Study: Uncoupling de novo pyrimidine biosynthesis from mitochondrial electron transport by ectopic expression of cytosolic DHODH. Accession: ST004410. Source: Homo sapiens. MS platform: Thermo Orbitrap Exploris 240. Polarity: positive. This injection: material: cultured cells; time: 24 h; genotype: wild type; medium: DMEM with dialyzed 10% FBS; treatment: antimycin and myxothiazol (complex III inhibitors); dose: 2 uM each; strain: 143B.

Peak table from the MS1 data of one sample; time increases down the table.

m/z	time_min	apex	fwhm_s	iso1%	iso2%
436.841	14.68	1.0e6	7	-	-
816.786	14.68	8.6e5	7	-	-
736.750	14.68	7.8e5	6	-	-
743.795	14.68	6.8e5	6	-	-
838.768	14.68	6.8e5	6	-	-
710.822	14.68	6.8e5	7	-	-
776.768	14.68	6.2e5	5	-	-
712.795	14.68	6.0e5	5	-	-
701.804	14.68	5.7e5	5	-	-
798.749	14.68	5.1e5	6	-	-
796.777	14.68	4.1e5	6	-	-
820.732	14.68	4.0e5	9	-	-
780.713	14.68	3.9e5	8	-	-
827.777	14.68	3.8e5	5	-	-
765.777	14.68	3.5e5	5	-	-
597.812	14.68	3.1e5	5	-	-
690.812	14.68	3.0e5	5	-	-
801.756	14.68	2.6e5	11	-	-
547.834	14.68	2.4e5	6	-	-
610.778	14.68	2.1e5	7	-	-
617.821	14.68	2.0e5	5	-	-
641.780	14.68	1.8e5	7	-	-
672.778	14.68	1.8e5	7	-	-
330.877	14.70	1.2e6	7	-	-
374.867	14.70	1.1e6	7	-	-
646.759	14.70	7.3e5	7	-	-
626.839	14.70	5.1e5	7	-	-
659.813	14.70	4.1e5	6	-	-
681.794	14.70	3.4e5	5	-	-
628.812	14.70	3.2e5	5	-	-
639.803	14.70	3.2e5	6	-	-
758.731	14.70	2.6e5	4	-	-
731.772	14.70	2.5e5	4	-	-
730.716	14.70	1.7e5	7	-	-
624.777	14.71	1.0e6	7	-	-
562.777	14.71	9.5e5	7	-	-
708.759	14.71	7.7e5	7	-	-
668.741	14.71	6.6e5	6	-	-
624.752	14.71	6.5e5	7	-	-
770.759	14.71	6.2e5	7	-	-
730.742	14.71	5.0e5	7	-	-
690.723	14.71	5.0e5	6	-	-
647.790	14.71	3.2e5	4	-	-
794.804	14.71	3.1e5	8	-	-
854.742	14.71	2.9e5	6	-	-
792.742	14.71	2.6e5	4	-	-
752.724	14.71	2.5e5	7	-	-
62.723	14.71	1.4e5	8	-	-
710.758	14.71	1.2e5	6	-	-
396.874	14.73	1.3e6	8	-	-
540.795	14.73	1.3e6	7	-	-
686.777	14.73	1.2e6	7	-	-
602.795	14.73	1.1e6	7	-	-
748.778	14.73	9.2e5	7	-	-
832.760	14.73	4.9e5	7	-	-
128.959	14.73	4.6e5	16	-	-
346.851	14.73	3.6e5	9	-	-
452.815	14.73	3.5e5	7	-	-
302.855	14.73	3.3e5	24	-	-
520.784	14.73	2.8e5	7	-	-
706.697	14.73	2.6e5	5	-	-
728.766	14.73	2.4e5	7	-	-
582.811	14.73	2.3e5	4	-	-
482.854	14.73	2.0e5	7	-	-
228.910	14.73	2.0e5	11	-	-
270.900	14.73	1.9e5	7	-	-
604.794	14.73	1.8e5	7	-	-
767.755	14.73	1.7e5	6	-	-
655.776	14.73	1.5e5	7	-	-
398.872	14.73	1.3e5	5	-	-
812.661	14.73	1.0e5	5	-	-
558.831	14.75	1.3e6	8	-	-
496.831	14.75	1.3e6	9	-	-
312.892	14.75	1.3e6	10	-	-
664.796	14.75	1.2e6	7	13	11
580.813	14.75	1.2e6	8	-	-
662.733	14.75	4.1e5	7	-	-
786.734	14.75	3.5e5	7	-	-
746.715	14.75	2.9e5	8	-	-
640.726	14.75	2.8e5	7	-	-
560.829	14.75	2.4e5	7	-	-
226.910	14.75	2.4e5	8	-	-
602.731	14.75	1.8e5	7	-	-
725.763	14.75	1.7e5	5	-	-
498.828	14.75	1.6e5	8	-	-
458.875	14.75	1.6e5	5	-	-
542.793	14.75	1.4e5	7	-	-
775.743	14.75	1.4e5	7	-	-
266.875	14.75	1.2e5	9	-	-
642.749	14.75	1.1e5	9	-	-
830.699	14.75	1.1e5	9	-	-
228.007	14.75	9.8e4	7	-	-
284.876	14.76	9.3e5	10	-	-
472.786	14.76	8.5e5	9	-	-
600.733	14.76	8.4e5	7	-	-
534.787	14.76	7.6e5	8	-	-
534.761	14.76	7.6e5	8	-	-
412.848	14.76	6.7e5	9	-	-
680.769	14.76	6.3e5	8	-	-
556.769	14.76	5.6e5	9	-	-
